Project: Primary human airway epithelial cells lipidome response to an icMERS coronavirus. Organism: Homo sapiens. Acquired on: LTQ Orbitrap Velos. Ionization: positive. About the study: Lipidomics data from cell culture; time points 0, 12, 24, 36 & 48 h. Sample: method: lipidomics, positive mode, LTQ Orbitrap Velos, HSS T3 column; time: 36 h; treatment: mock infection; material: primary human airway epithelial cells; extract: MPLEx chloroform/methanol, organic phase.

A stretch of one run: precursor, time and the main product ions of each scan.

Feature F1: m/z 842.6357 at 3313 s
824.6969 / 24, 784.6780 / 178, 658.4301 / 23, 657.6343 / 999, 656.7352 / 144, 655.7649 / 110, 184.0464 / 82

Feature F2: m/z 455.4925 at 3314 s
438.5388 / 236, 437.4948 / 265, 420.4926 / 224, 411.3439 / 31, 399.4917 / 65, 396.3911 / 47, 395.4714 / 999, 218.2052 / 106, 203.2103 / 35, 201.2587 / 32

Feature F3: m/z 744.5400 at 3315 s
603.5247 / 151, 186.0776 / 79, 185.0768 / 202, 184.0731 / 999

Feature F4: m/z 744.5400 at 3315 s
604.2944 / 54, 603.6128 / 999, 602.6620 / 151, 601.6349 / 83, 185.0788 / 46, 184.0703 / 240

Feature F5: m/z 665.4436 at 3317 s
648.6118 / 242, 647.6839 / 999, 646.6512 / 549, 629.8226 / 218, 609.4910 / 701, 608.4922 / 295, 607.5885 / 301, 524.5493 / 252, 371.1325 / 234, 184.0424 / 210

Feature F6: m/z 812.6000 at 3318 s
794.6625 / 40, 753.7483 / 39, 725.6979 / 405, 714.7039 / 167, 627.6389 / 778, 605.6281 / 385, 208.0107 / 356, 186.1255 / 99, 185.0550 / 279, 184.0653 / 999

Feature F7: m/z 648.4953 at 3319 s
630.6336 / 176, 629.7925 / 49, 365.0003 / 57, 364.2862 / 999, 336.2869 / 78, 285.3203 / 183

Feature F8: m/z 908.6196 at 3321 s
891.7974 / 674, 890.6118 / 919, 851.6002 / 450, 848.5148 / 999, 648.7594 / 822, 631.7797 / 493, 613.6475 / 467, 600.4912 / 451, 528.5790 / 316, 431.2870 / 660

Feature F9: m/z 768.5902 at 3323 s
709.6134 / 185, 670.5828 / 24, 628.2333 / 38, 627.6301 / 999, 626.6676 / 161, 625.6478 / 84, 585.6872 / 34, 184.0808 / 958

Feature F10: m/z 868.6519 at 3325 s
850.7371 / 241, 833.5878 / 65, 812.5067 / 49, 810.6963 / 819, 808.7025 / 69, 770.7257 / 49, 683.7817 / 999, 682.8047 / 125, 681.7450 / 157, 184.0272 / 193

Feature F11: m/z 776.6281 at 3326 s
187.0811 / 65, 186.0773 / 307, 185.0767 / 319, 184.0731 / 999, 127.0039 / 27, 124.9996 / 67

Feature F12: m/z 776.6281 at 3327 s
759.8198 / 29, 758.7278 / 45, 718.7451 / 33, 635.6207 / 311, 592.6503 / 26, 591.6357 / 999, 577.7102 / 26, 186.0895 / 46, 185.0836 / 43, 184.0847 / 113

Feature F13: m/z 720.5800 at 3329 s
677.5488 / 186, 579.6753 / 29, 186.0024 / 50, 185.0398 / 215, 184.0799 / 999

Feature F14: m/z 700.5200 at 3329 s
682.5806 / 367, 681.5800 / 78, 392.2941 / 57, 391.2968 / 77, 366.2650 / 541, 365.2612 / 999, 364.2663 / 699, 337.2545 / 175, 336.2610 / 246, 335.2550 / 131

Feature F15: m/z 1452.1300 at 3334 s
1393.2535 / 53, 917.7775 / 88, 901.7556 / 39, 748.7244 / 127, 735.6767 / 155, 734.6659 / 731, 732.7111 / 116, 718.7003 / 999, 717.6987 / 146, 716.6954 / 117

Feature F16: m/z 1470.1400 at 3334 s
1411.2297 / 25, 1410.1700 / 43, 918.7527 / 65, 917.7322 / 43, 750.6442 / 40, 749.6748 / 152, 748.7101 / 122, 736.5968 / 248, 735.6599 / 999, 734.7695 / 859

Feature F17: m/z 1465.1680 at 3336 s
918.6823 / 21, 917.7880 / 999, 917.1676 / 92, 914.7859 / 28, 748.7157 / 102, 745.7177 / 45, 734.6685 / 838, 732.7329 / 38, 731.7452 / 665, 730.7709 / 27

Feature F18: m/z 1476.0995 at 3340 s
925.7117 / 63, 917.8020 / 82, 758.7528 / 106, 756.7026 / 153, 748.7393 / 99, 744.7651 / 91, 742.6390 / 878, 734.6937 / 999, 732.6937 / 66, 718.7186 / 110

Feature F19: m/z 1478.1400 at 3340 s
1419.3812 / 62, 917.7499 / 93, 758.7296 / 139, 748.7134 / 127, 744.7299 / 999, 743.7646 / 255, 742.7177 / 158, 736.7170 / 52, 735.7151 / 200, 734.7141 / 749

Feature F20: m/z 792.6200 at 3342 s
734.6699 / 47, 651.7147 / 168, 607.6878 / 999, 606.6885 / 175, 605.6841 / 123, 184.0882 / 70

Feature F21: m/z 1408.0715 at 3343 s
1277.7977 / 94, 1008.5409 / 91, 856.2322 / 95, 744.8096 / 65, 735.7029 / 201, 734.6885 / 999, 716.7822 / 66, 704.7041 / 68, 690.6071 / 115, 308.2506 / 67

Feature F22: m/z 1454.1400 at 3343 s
918.7812 / 106, 749.7316 / 161, 748.7345 / 131, 736.6987 / 187, 735.6916 / 668, 734.7206 / 562, 733.7416 / 137, 720.6967 / 313, 719.7017 / 999, 718.7472 / 796

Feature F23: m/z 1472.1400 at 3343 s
186.0775 / 98, 185.0767 / 226, 184.0731 / 999, 124.9998 / 101, 98.9842 / 43

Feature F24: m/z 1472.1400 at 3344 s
919.7563 / 74, 751.6949 / 87, 750.7069 / 160, 749.7100 / 142, 748.6818 / 53, 738.6572 / 80, 737.6722 / 543, 736.6901 / 999, 735.6846 / 902, 734.7103 / 364

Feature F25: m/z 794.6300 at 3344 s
735.4940 / 26, 611.5001 / 153, 589.5187 / 66, 185.0766 / 87, 184.0731 / 999, 146.9816 / 187, 124.9997 / 29

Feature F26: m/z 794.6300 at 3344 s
776.7029 / 52, 736.5775 / 35, 735.6011 / 999, 653.7107 / 180, 611.5953 / 180, 609.7003 / 159, 608.7129 / 46, 607.7642 / 113, 185.0153 / 30, 184.0427 / 211

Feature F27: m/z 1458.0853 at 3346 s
742.6190 / 215, 736.8221 / 90, 735.7394 / 104, 734.6838 / 999, 722.7920 / 90, 721.7415 / 160, 720.7648 / 119, 716.6188 / 165, 601.6743 / 257, 575.6047 / 191

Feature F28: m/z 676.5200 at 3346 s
658.5927 / 341, 535.5714 / 70, 391.2695 / 35, 366.2656 / 651, 365.2855 / 999, 364.2667 / 632, 337.3169 / 30, 313.2546 / 134, 312.2715 / 207, 311.2660 / 154

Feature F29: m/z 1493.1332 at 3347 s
1435.2532 / 58, 943.8341 / 60, 917.7651 / 48, 774.7308 / 152, 761.6550 / 138, 760.7184 / 988, 759.9097 / 88, 748.7457 / 151, 735.6770 / 157, 734.6934 / 999

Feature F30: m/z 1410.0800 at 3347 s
1389.6221 / 171, 859.7286 / 816, 858.6401 / 999, 736.6019 / 509, 735.6957 / 932, 734.7102 / 433, 724.6674 / 145, 718.6150 / 116, 706.6683 / 178, 692.7637 / 455

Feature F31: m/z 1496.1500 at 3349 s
775.7067 / 150, 774.7369 / 122, 762.6599 / 268, 761.6913 / 999, 760.7355 / 894, 749.7024 / 151, 748.7031 / 129, 736.6545 / 207, 735.6743 / 976, 734.6930 / 833

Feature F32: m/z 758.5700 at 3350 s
699.5876 / 184, 698.5858 / 291, 697.6193 / 25, 575.5616 / 24, 574.5535 / 32, 184.8250 / 27, 184.0184 / 999

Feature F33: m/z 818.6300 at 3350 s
760.7892 / 73, 633.6774 / 999, 632.6978 / 195, 631.6447 / 156, 184.1615 / 23

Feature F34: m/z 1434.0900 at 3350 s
1432.3076 / 78, 1298.8580 / 163, 1298.4479 / 77, 1269.7683 / 116, 1263.0891 / 70, 616.8668 / 59, 534.1760 / 62, 448.2815 / 62, 184.0731 / 999, 106.8773 / 90

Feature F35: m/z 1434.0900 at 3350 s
1375.5463 / 30, 883.7838 / 37, 842.6694 / 36, 784.8632 / 34, 760.7791 / 999, 730.7404 / 93, 718.7837 / 455, 717.8463 / 105, 716.6357 / 274, 692.7565 / 61

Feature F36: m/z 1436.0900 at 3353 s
1426.4032 / 37, 901.8291 / 80, 885.7816 / 77, 858.7418 / 45, 762.8782 / 181, 761.7908 / 135, 760.6771 / 93, 732.6681 / 137, 719.8704 / 63, 718.6888 / 999

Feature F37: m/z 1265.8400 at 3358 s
974.9092 / 92, 943.8354 / 69, 927.6510 / 54, 900.8141 / 51, 794.8676 / 59, 774.7325 / 280, 761.7816 / 165, 760.7434 / 999, 520.4818 / 133, 506.4500 / 799

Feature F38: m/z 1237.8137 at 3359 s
1182.0331 / 115, 1079.1918 / 140, 925.7654 / 608, 811.9529 / 234, 761.8030 / 119, 760.7551 / 999, 732.8621 / 71, 602.8220 / 79, 485.5926 / 86, 478.4188 / 293

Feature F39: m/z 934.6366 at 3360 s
917.6296 / 328, 916.8309 / 395, 876.7393 / 214, 875.7853 / 334, 874.7062 / 999, 794.6195 / 181, 761.7417 / 230, 760.6914 / 291, 735.9047 / 179, 609.4277 / 182

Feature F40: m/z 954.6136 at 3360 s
614.6230 / 21, 282.2789 / 115, 264.2683 / 999, 252.2682 / 124, 194.1172 / 32, 184.0732 / 143

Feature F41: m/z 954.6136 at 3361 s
792.7910 / 58, 760.7366 / 999, 630.7135 / 149, 614.7703 / 31, 612.7285 / 226, 264.2823 / 82

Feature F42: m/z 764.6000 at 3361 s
187.0809 / 99, 186.0775 / 437, 185.0768 / 426, 184.0732 / 999, 124.9998 / 29

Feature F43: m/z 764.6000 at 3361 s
721.6517 / 89, 705.6837 / 55, 623.6307 / 62, 188.0774 / 22, 187.0790 / 116, 186.0164 / 539, 184.9992 / 507, 184.0143 / 999

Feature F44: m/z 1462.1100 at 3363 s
1269.2584 / 87, 1159.9854 / 88, 884.5421 / 59, 705.4583 / 56, 309.0688 / 152, 308.0659 / 999, 290.0545 / 63, 228.0967 / 70, 184.0729 / 540, 104.1072 / 278

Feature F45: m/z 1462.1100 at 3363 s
886.6891 / 42, 885.7378 / 926, 884.7640 / 999, 762.7635 / 60, 761.7189 / 307, 760.7853 / 156, 744.8270 / 33, 718.7651 / 58, 705.0880 / 32, 308.1019 / 133

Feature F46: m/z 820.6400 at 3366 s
802.7784 / 479, 782.7789 / 104, 763.1411 / 104, 762.5223 / 149, 761.5308 / 999, 637.5732 / 284, 635.7068 / 590, 634.7338 / 116, 633.6747 / 262, 184.0525 / 201

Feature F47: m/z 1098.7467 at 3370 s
1080.9686 / 49, 936.7356 / 401, 774.6803 / 243, 612.6958 / 999, 594.7094 / 126

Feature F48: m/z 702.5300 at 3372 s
392.2839 / 94, 391.2791 / 186, 390.2757 / 77, 341.2961 / 41, 340.2911 / 50, 339.2893 / 37, 313.2641 / 525, 312.2613 / 999, 311.2579 / 689, 106.8773 / 36

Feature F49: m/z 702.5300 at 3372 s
684.6543 / 448, 561.6414 / 31, 392.3018 / 810, 391.3329 / 999, 390.3169 / 634, 364.3189 / 37, 363.3413 / 91, 362.4162 / 33, 313.2353 / 104, 312.2719 / 184

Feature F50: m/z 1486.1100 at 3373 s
1425.9064 / 302, 925.8838 / 146, 884.7679 / 179, 812.6412 / 132, 786.6969 / 999, 783.7069 / 172, 762.7637 / 625, 761.6835 / 762, 760.8387 / 706, 744.6177 / 156

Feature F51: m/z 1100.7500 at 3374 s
1082.8885 / 178, 938.8138 / 643, 937.9360 / 208, 776.8175 / 266, 775.7899 / 137, 614.6836 / 921, 613.6976 / 999, 612.6549 / 454, 596.6974 / 126, 595.7028 / 115

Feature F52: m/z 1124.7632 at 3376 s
1107.8995 / 274, 1107.1381 / 746, 1067.7080 / 261, 962.9062 / 458, 962.0209 / 354, 944.9458 / 423, 811.6705 / 237, 800.8433 / 999, 638.8668 / 722, 588.5245 / 466

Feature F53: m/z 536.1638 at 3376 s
415.0370 / 387, 359.0290 / 167, 344.9768 / 280, 341.0181 / 82, 299.0620 / 999, 281.0514 / 643, 223.0636 / 106, 221.0844 / 116, 167.0555 / 187, 149.0450 / 575

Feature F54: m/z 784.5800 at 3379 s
726.4493 / 25, 725.5818 / 999, 724.6379 / 445, 723.5614 / 32, 601.6266 / 183, 600.6401 / 90, 599.6896 / 22, 184.0318 / 608

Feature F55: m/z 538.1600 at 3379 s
417.0344 / 694, 346.9740 / 312, 301.0586 / 999, 300.0620 / 381, 299.0614 / 846, 283.0480 / 589, 282.0514 / 236, 281.0508 / 544, 167.0552 / 293, 149.0447 / 882

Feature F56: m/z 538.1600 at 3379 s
521.8923 / 44, 521.1836 / 999, 519.9942 / 39, 505.2101 / 346, 504.3036 / 28, 283.1178 / 110, 282.1171 / 46, 281.1252 / 77

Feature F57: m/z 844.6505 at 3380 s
826.7698 / 177, 786.7594 / 329, 785.8389 / 41, 784.7230 / 36, 746.7626 / 34, 659.7181 / 999, 658.7057 / 120, 657.7645 / 91, 184.1284 / 56

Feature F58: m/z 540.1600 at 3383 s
419.0328 / 658, 303.0560 / 422, 302.0593 / 330, 301.0586 / 999, 300.0619 / 287, 299.0615 / 279, 284.0491 / 251, 283.0484 / 693, 151.0416 / 475, 149.0449 / 643

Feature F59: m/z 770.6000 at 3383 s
711.5892 / 33, 629.6144 / 301, 628.6270 / 226, 627.7020 / 35, 185.0300 / 32, 184.0030 / 999

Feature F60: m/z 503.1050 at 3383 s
415.0361 / 75, 359.0283 / 129, 344.9760 / 503, 326.9653 / 79, 299.0615 / 698, 281.0509 / 438, 239.0945 / 90, 221.0839 / 167, 167.0552 / 308, 149.0447 / 999

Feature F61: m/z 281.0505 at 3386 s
281.0510 / 999, 266.9986 / 33, 265.0195 / 120, 251.0031 / 6

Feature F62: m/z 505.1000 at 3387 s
445.2707 / 457, 417.0341 / 456, 346.9741 / 408, 301.0584 / 471, 299.0617 / 439, 283.0477 / 252, 281.0509 / 206, 167.0554 / 296, 151.0412 / 292, 149.0447 / 999

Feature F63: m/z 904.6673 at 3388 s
787.6041 / 29, 504.3472 / 27, 302.0105 / 28, 185.0768 / 83, 184.0731 / 803, 118.1418 / 222, 117.1386 / 999

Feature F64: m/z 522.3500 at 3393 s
506.1660 / 80, 505.0987 / 85, 504.4276 / 999, 503.6726 / 89, 184.0641 / 446

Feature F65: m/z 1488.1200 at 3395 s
911.8829 / 81, 910.7720 / 169, 886.0959 / 72, 884.8236 / 239, 788.8689 / 717, 787.7971 / 999, 786.7687 / 574, 770.6771 / 154, 768.7217 / 97, 627.8541 / 59

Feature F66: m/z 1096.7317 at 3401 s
1079.7145 / 25, 1078.8546 / 999, 934.7531 / 56, 916.7522 / 170, 772.6407 / 22, 754.8680 / 42, 610.6968 / 76, 592.6613 / 307, 574.6969 / 40

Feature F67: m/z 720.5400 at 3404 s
579.5247 / 420, 578.5193 / 54, 577.5182 / 44, 186.0776 / 35, 185.0768 / 106, 184.0731 / 999, 124.9999 / 26, 109.1011 / 20, 95.0854 / 27

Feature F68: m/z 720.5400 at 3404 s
580.6910 / 22, 579.5894 / 999, 578.5946 / 151, 577.6090 / 106, 185.0329 / 22, 184.0269 / 135

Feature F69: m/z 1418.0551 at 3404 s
940.7815 / 138, 719.2963 / 26, 718.5684 / 651, 700.5922 / 416, 578.3301 / 44, 577.5999 / 999, 559.7068 / 37, 390.2228 / 29, 364.3477 / 90, 337.3385 / 34

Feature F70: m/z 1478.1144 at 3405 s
800.7471 / 60, 786.7559 / 167, 774.6750 / 51, 761.5974 / 64, 760.6583 / 999, 744.7723 / 79, 734.7361 / 86, 718.6187 / 381, 692.6754 / 262, 611.4801 / 49

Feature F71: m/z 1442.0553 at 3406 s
940.9164 / 210, 742.5326 / 296, 724.5557 / 805, 718.5531 / 637, 700.6190 / 106, 601.6710 / 250, 583.5918 / 53, 577.5589 / 999, 364.2598 / 258, 361.2768 / 110

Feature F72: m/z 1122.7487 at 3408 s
1106.1649 / 308, 1105.5212 / 999, 1086.9484 / 233, 960.8926 / 322, 846.9242 / 353, 839.6218 / 634, 804.8000 / 402, 798.8906 / 327, 686.7844 / 218, 509.5110 / 237

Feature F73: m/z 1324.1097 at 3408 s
1314.9868 / 29, 1306.1521 / 38, 1298.0956 / 37, 1032.9647 / 251, 1031.9208 / 128, 787.7589 / 46, 786.7007 / 999, 760.8229 / 32, 651.3494 / 28, 538.6689 / 160

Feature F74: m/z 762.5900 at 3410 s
744.7496 / 37, 577.7310 / 173, 525.6168 / 24, 506.3669 / 23, 186.1301 / 113, 185.0260 / 230, 184.0901 / 999

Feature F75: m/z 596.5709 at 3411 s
579.7659 / 213, 578.8021 / 260, 577.7007 / 81, 560.9032 / 35, 540.5946 / 35, 538.5048 / 999, 520.5328 / 185, 509.5351 / 36, 396.3881 / 34, 335.2798 / 38

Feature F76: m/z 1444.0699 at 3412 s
966.9197 / 155, 726.6179 / 712, 725.6042 / 194, 724.6145 / 84, 719.6063 / 101, 718.5826 / 700, 579.5693 / 98, 578.5673 / 205, 577.5785 / 999, 390.3019 / 215

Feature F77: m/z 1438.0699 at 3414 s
1298.0569 / 114, 1269.8284 / 93, 1162.0601 / 81, 579.5233 / 553, 578.5208 / 999, 577.5178 / 688, 565.7969 / 54, 562.1335 / 54, 511.1378 / 54, 135.1163 / 55

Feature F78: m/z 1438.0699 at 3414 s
720.6422 / 352, 719.6538 / 723, 718.6694 / 333, 717.7999 / 40, 579.6119 / 486, 578.6039 / 999, 577.6076 / 735

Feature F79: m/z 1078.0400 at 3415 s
1060.0337 / 31, 916.7754 / 207, 754.7590 / 77, 736.7272 / 66, 592.6513 / 999, 576.6749 / 61, 574.7170 / 874, 562.6930 / 73, 264.2648 / 109, 236.2827 / 31

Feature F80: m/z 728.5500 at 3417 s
392.2834 / 82, 391.2796 / 169, 390.2760 / 101, 340.2930 / 68, 339.2799 / 546, 338.2767 / 999, 337.2733 / 586, 293.3034 / 35, 292.3004 / 31, 95.0855 / 42

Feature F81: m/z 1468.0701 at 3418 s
966.9880 / 178, 768.6390 / 141, 750.5912 / 999, 718.6044 / 496, 627.6469 / 140, 609.5851 / 70, 603.6898 / 84, 577.6274 / 787, 390.3103 / 273, 361.3560 / 85

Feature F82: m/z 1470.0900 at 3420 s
992.8688 / 150, 752.6670 / 169, 751.6663 / 257, 750.6321 / 135, 744.5833 / 666, 726.6515 / 555, 603.6361 / 999, 578.6244 / 195, 577.6331 / 122, 390.3644 / 214

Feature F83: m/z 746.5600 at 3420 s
703.5770 / 79, 606.5546 / 22, 605.6487 / 999, 604.7189 / 129, 603.6559 / 89, 184.9876 / 42, 184.0506 / 245

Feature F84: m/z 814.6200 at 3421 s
186.0569 / 116, 185.0312 / 264, 184.0609 / 999

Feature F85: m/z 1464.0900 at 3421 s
746.6699 / 436, 745.6863 / 682, 744.6498 / 437, 719.6383 / 491, 605.7115 / 534, 604.6450 / 999, 603.6548 / 636, 579.6360 / 288, 578.6319 / 686, 577.5983 / 457

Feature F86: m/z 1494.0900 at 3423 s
992.9634 / 248, 768.6215 / 924, 760.6952 / 269, 750.6533 / 999, 744.6011 / 869, 734.7095 / 213, 726.7380 / 382, 627.6213 / 881, 603.6794 / 979, 390.3110 / 331

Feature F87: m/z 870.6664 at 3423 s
852.8263 / 190, 835.7834 / 37, 813.7053 / 34, 812.7609 / 999, 812.0924 / 50, 810.8312 / 43, 685.7432 / 480, 684.8679 / 93, 683.7173 / 42, 184.0653 / 166

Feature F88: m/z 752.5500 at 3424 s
734.6353 / 383, 611.6261 / 216, 392.3108 / 607, 391.3112 / 999, 390.3465 / 679, 389.3768 / 33, 363.3044 / 163, 362.3273 / 245, 361.3088 / 154

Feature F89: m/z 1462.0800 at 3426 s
744.6005 / 685, 718.5483 / 446, 603.5962 / 999, 578.2603 / 29, 577.5966 / 646

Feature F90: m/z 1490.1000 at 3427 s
746.6490 / 396, 745.6751 / 683, 744.6597 / 497, 605.6235 / 527, 604.6465 / 999, 603.6428 / 738

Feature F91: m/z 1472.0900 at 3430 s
746.6368 / 426, 745.6714 / 635, 744.6735 / 461, 728.7285 / 267, 727.6741 / 467, 726.6564 / 295, 605.6616 / 538, 604.6458 / 999, 603.6595 / 635, 390.3870 / 167

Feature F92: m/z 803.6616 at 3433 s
785.7383 / 103, 745.6669 / 184, 744.7954 / 33, 662.6808 / 63, 184.8019 / 38, 184.0367 / 999

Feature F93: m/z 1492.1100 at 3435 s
748.6373 / 205, 747.6414 / 471, 746.6797 / 585, 745.6949 / 446, 744.5687 / 186, 607.6183 / 153, 606.5962 / 517, 605.6219 / 999, 604.6417 / 819, 603.6283 / 303

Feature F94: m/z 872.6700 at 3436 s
855.6896 / 76, 854.8038 / 303, 814.8430 / 744, 813.7775 / 152, 812.6852 / 125, 787.6987 / 772, 786.7589 / 999, 687.7260 / 797, 590.4469 / 77, 246.1586 / 86

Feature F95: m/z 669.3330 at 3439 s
652.2142 / 999, 650.7500 / 137, 339.9872 / 279, 295.2465 / 868, 277.2648 / 96

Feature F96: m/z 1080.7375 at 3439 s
1063.7444 / 49, 1062.8851 / 999, 918.8673 / 128, 917.9524 / 24, 900.8303 / 127, 756.6814 / 32, 738.8635 / 63, 594.6912 / 74, 576.6918 / 453, 558.7716 / 30

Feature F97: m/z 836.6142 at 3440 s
777.6213 / 800, 776.6179 / 589, 775.6166 / 44, 719.6956 / 68, 674.7170 / 40, 656.7046 / 138, 653.6151 / 121, 652.6967 / 92, 651.6410 / 35, 184.0134 / 999

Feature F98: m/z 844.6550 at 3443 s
826.8129 / 67, 786.7216 / 68, 660.3614 / 42, 659.7123 / 999, 658.7606 / 184, 657.7526 / 115, 184.0660 / 59

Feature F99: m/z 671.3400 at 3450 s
655.2897 / 22, 654.3978 / 999, 653.7325 / 284, 652.8673 / 79, 652.0735 / 21, 342.0511 / 173, 341.1118 / 85, 340.0172 / 105, 297.3174 / 348, 295.2841 / 568

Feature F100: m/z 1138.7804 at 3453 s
1138.7859 / 412, 1120.9498 / 349, 1102.6840 / 184, 1063.1160 / 138, 976.8848 / 204, 798.6111 / 92, 653.5595 / 96, 652.5804 / 999, 540.3151 / 114, 497.5992 / 112
